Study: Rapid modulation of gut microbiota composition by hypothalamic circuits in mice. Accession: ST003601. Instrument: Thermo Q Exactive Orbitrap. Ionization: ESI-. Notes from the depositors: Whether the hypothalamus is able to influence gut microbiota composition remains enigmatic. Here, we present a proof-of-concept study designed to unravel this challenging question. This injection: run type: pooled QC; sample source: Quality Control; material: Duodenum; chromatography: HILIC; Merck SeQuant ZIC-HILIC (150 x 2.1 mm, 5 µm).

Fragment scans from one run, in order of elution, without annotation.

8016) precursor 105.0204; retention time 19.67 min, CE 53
57.5707:9 59.0138:100 70.6172:10 76.4475:11 91.9881:11 93.5918:11

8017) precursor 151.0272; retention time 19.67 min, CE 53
51.9029:63 58.9617:63 83.9837:64 91.9928:100 108.0213:87 141.0227:80 151.0275:84

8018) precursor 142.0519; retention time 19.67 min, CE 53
60.7817:67 61.5725:73 69.9510:72 85.8218:76 91.9903:100 134.8208:100

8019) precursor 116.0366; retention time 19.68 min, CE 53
50.3276:70 50.8320:82 50.9635:75 63.8918:89 72.3742:95 84.1716:86 85.3250:100

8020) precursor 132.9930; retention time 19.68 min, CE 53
68.9960:100 71.0143:48 115.0055:35

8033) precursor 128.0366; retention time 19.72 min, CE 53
51.1930:10 51.8091:8 62.5505:9 66.3218:9 69.4837:10 91.9881:10 122.7756:12 128.0368:100

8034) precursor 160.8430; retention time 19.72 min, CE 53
58.9028:3 72.9636:3 91.9926:4 160.8434:100

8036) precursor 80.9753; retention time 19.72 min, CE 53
74.0717:100

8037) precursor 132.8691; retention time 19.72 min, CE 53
66.9227:12 68.9959:54 71.0141:15 75.9921:14 91.9889:22 91.9939:18 108.8892:15 112.8458:16 115.0051:19 132.8694:100

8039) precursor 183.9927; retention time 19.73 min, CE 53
57.9754:19 68.9959:100 69.9993:41 91.9932:10 113.9903:21 179.8575:9

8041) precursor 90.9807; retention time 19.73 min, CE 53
62.3787:79 71.7828:90 71.8880:80 75.2993:77 82.7238:83 89.0290:100

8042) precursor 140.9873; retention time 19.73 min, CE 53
52.4403:55 55.3001:66 56.7379:70 57.1339:57 67.0472:60 67.3040:60 69.4697:63 73.0339:58 91.9905:100 100.4174:62

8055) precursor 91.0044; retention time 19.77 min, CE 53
54.7564:63 64.5731:76 80.1478:72 81.2190:100

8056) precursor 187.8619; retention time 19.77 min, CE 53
61.9883:100 141.8695:61 159.8800:42 187.8627:5

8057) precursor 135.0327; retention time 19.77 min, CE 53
65.0145:39 66.0099:17 82.0767:5 89.0252:27 91.9924:11 92.0263:100 135.0327:82

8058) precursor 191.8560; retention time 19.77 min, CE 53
53.9833:6 61.9883:100 145.8637:52 163.8742:34

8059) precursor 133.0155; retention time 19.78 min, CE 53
68.9958:100 71.0140:35 115.0047:29

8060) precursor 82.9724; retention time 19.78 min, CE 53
51.0804:87 59.3315:92 69.7046:83 78.8168:100 79.2420:86

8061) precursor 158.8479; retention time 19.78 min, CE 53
50.7355:56 50.8028:60 51.6896:70 58.6540:68 62.1641:69 66.1661:72 82.1291:69 82.1756:73 87.1819:69 91.0000:77 137.1113:100

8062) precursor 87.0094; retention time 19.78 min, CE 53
67.0033:96 77.6100:100 83.9556:92

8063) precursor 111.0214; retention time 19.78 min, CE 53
57.4665:63 82.6929:77 91.9917:100

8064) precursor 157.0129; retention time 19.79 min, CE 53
50.4396:28 80.4849:38 85.6684:41 89.0253:100 91.6479:41 119.3597:43 129.0289:38 131.7666:41

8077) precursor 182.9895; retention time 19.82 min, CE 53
68.9958:100 112.9871:25

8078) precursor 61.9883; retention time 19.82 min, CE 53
61.9884:100

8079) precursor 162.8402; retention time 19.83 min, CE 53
53.6547:4 61.9885:17 65.8414:4 72.4650:3 80.1388:4 91.9927:5 162.8405:100

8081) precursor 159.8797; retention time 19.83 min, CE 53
61.9882:100 98.9574:16 130.0584:14 141.8690:48 159.8804:59

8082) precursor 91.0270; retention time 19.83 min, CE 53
51.8411:89 69.3095:100

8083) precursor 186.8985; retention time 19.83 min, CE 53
61.9884:100 62.0888:7 81.0843:7 91.9924:9 122.8957:35

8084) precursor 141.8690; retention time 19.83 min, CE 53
51.3129:83 69.3583:83 76.7126:91 79.6018:82 91.9921:99 101.4697:100 117.4013:97

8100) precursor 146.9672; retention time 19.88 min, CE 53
61.9883:100

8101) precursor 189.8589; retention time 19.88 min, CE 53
61.9884:100 91.9919:2 94.9264:1 143.8665:70 161.8770:43 189.8592:8

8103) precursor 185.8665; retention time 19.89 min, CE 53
61.9883:100 67.9515:11 139.8743:73 157.8844:43

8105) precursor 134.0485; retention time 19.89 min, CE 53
72.0744:22 91.9930:22 107.0378:49 134.0488:100

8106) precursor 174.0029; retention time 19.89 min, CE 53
60.0795:12 60.6116:10 61.9883:100 70.0427:11 126.7517:12 128.5014:12

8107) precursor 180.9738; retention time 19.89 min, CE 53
57.9375:39 88.0039:54 91.9929:56 92.0262:61 92.9210:100 170.0657:53

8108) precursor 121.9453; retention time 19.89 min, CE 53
61.9859:21 61.9884:100 66.0604:13 94.0309:21

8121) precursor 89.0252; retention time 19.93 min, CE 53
56.4837:2 58.5125:2 68.6691:2 71.0141:2 87.0092:2 89.0251:100

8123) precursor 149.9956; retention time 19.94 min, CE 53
54.6524:56 54.7784:55 68.6298:65 83.3687:56 83.6814:63 88.6004:64 88.6065:64 149.9957:100

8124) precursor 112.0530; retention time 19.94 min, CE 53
50.8788:5 54.7585:6 55.1790:6 57.2280:6 61.8178:6 80.6608:8 81.7260:6 112.0531:100

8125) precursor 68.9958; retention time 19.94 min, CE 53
55.8048:94 59.9157:100

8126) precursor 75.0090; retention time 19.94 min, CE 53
50.9763:8 51.3988:8 75.0091:100

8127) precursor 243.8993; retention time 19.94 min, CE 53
53.9489:8 61.9882:100 64.3391:11 70.1189:8 72.2149:9 81.4504:8 91.9891:11 106.7610:10 134.2609:9

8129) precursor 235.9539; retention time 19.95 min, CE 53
61.9884:100 86.9322:8 87.9821:8 89.0067:8 128.0629:8 196.1682:10

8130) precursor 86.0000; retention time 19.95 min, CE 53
50.1897:22 50.6538:25 52.1383:27 56.6225:22 57.0865:27 83.9281:26 86.0002:100

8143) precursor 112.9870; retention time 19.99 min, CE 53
61.0841:1 68.9958:100 91.9901:3 112.9872:3

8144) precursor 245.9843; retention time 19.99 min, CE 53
50.3596:2 55.3487:2 61.9884:100 75.8353:2 91.9906:2 93.1423:2 156.6706:2 185.6078:2 220.1992:2

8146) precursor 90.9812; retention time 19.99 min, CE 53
91.0050:100

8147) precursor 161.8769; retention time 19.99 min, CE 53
61.9880:25 93.8998:23 143.8662:100 161.8769:57

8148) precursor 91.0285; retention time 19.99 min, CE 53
55.4021:92 66.1541:100 84.2134:88

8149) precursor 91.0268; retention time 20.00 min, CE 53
59.3840:81 73.4482:100 80.3435:84 86.8638:89

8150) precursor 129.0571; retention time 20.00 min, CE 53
52.2750:11 56.9619:12 64.2639:15 65.8707:13 84.2630:15 84.9437:100 85.8400:13
